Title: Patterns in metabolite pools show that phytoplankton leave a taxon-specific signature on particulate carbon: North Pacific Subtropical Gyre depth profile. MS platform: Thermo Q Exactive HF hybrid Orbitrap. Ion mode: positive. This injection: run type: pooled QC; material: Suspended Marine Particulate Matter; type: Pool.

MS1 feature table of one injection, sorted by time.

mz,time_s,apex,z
134.090,537,4.0e4,-
136.100,537,2.2e4,-
313.179,538,6.4e4,-
216.096,538,4.4e4,-
307.097,538,8.3e4,1
188.564,538,6.4e4,-
111.021,538,2.2e5,-
91.030,539,5.4e4,-
111.021,540,2.1e5,-
123.046,540,2.5e4,-
199.988,541,2.3e5,-
141.047,541,1.1e5,-
111.044,541,2.6e4,-
141.984,541,2.4e4,-
273.112,541,2.2e4,-
216.096,542,3.8e4,-
396.275,542,2.7e4,-
99.014,543,2.3e4,-
153.011,543,2.9e4,-
230.248,543,5.8e4,1
307.227,543,3.9e4,-
186.222,543,2.7e4,-
127.039,544,1.5e5,-
141.047,544,1.3e5,-
130.086,544,6.2e4,-
110.060,544,3.8e4,-
126.055,544,3.7e4,-
127.050,544,3.6e4,-
183.989,544,3.0e4,-
128.071,544,2.3e4,-
98.061,544,2.2e4,-
299.201,544,2.1e4,-
114.055,544,2.1e4,-
112.076,544,2.0e4,-
417.227,544,4.0e4,-
111.021,546,2.0e5,-
327.008,546,3.8e4,-
123.046,546,2.6e4,-
141.984,546,2.3e4,-
249.149,546,6.0e4,1
301.285,546,4.3e4,1
329.005,546,3.4e4,-
254.212,546,3.1e4,-
231.138,546,3.1e4,-
272.222,546,3.1e4,-
421.318,547,2.7e5,1
398.242,547,7.9e4,1
309.170,547,2.7e4,-
228.120,547,2.1e4,-
141.984,548,2.3e4,-
107.086,548,2.1e4,-
498.328,548,7.3e4,1
396.275,548,5.8e4,1
351.217,548,4.6e4,-
305.211,548,4.2e4,-
167.107,548,3.6e4,-
315.196,548,3.4e4,1
368.243,548,3.3e4,-
196.152,548,2.6e4,-
373.199,548,2.1e4,-
216.095,549,3.3e4,-
91.030,550,6.0e4,-
297.206,551,4.5e4,1
279.196,551,3.6e4,-
331.191,551,1.0e5,1
376.249,551,4.9e4,1
123.046,551,3.3e4,-
337.199,551,2.5e4,-
263.164,551,1.9e4,-
353.173,552,2.7e4,-
304.691,552,5.8e4,-
417.227,553,4.7e4,1
371.222,553,3.2e4,-
111.021,553,1.9e5,-
208.099,553,8.3e4,2
249.185,553,5.2e4,1
124.544,553,4.8e4,-
353.211,553,3.2e4,-
290.269,553,2.8e4,-
228.612,553,2.6e4,-
199.988,553,2.3e5,1
321.243,554,3.8e4,-
111.021,554,2.2e5,-
188.564,555,6.7e4,-
299.201,555,3.4e4,-
180.045,555,2.6e5,-
216.096,557,4.1e4,-
305.192,557,2.6e4,-
199.988,557,2.2e5,-
333.206,557,1.7e5,1
351.217,557,5.8e4,1
315.196,557,4.3e4,1
396.275,557,3.3e4,-
305.211,557,2.6e4,-
373.199,557,2.3e4,-
285.206,558,2.6e4,-
155.988,558,2.4e4,-
141.984,558,2.4e4,-
91.030,558,6.0e4,-
99.014,559,2.6e4,-
